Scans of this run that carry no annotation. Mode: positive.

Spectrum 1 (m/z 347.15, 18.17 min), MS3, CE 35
185.0143[10]
281.2848[12]
299.3135[23]
317.0866[100]

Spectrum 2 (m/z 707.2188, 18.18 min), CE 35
365.1905[100]

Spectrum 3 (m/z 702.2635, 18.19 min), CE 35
331.2871[37]
638.8934[100]
685.9943[44]
686.8026[30]

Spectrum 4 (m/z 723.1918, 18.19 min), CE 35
366.2232[20]
382.1191[100]
535.2337[31]
553.2495[68]

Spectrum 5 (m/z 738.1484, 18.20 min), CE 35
281.9623[2]
396.1576[28]
397.3082[4]
438.1459[15]
453.8977[2]
456.1021[100]
467.9720[2]
537.2254[7]
575.3995[2]
618.2234[5]
619.2879[2]
679.3423[14]
702.2072[8]
720.3202[20]

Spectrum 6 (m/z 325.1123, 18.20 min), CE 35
144.9476[1]
162.9504[3]
212.1198[4]
268.1644[100]
269.2292[34]
289.0971[2]
307.0129[2]

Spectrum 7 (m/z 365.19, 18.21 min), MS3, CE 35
185.0880[4]
203.2563[10]
244.9334[1]
275.1544[13]
305.2076[100]
335.3631[5]
347.1733[94]

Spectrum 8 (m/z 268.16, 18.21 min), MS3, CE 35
212.1454[100]

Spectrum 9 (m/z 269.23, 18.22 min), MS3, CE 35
184.8402[3]
212.0718[46]
213.1304[100]
252.0997[1]
253.2027[5]

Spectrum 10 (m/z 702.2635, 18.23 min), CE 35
240.5321[100]
530.6944[58]

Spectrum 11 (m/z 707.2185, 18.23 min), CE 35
365.1539[100]

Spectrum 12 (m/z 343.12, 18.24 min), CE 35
156.9111[1]
162.9030[8]
180.9478[8]
241.2178[2]
287.8605[2]
288.8503[2]
324.8477[100]
326.2130[2]
333.8440[2]

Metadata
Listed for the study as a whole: food metagenome, blank sample
Acquired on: LTQ-FT (Thermo Fisher Scientific)
Run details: food: Yogurt; organism: food metagenome
Study: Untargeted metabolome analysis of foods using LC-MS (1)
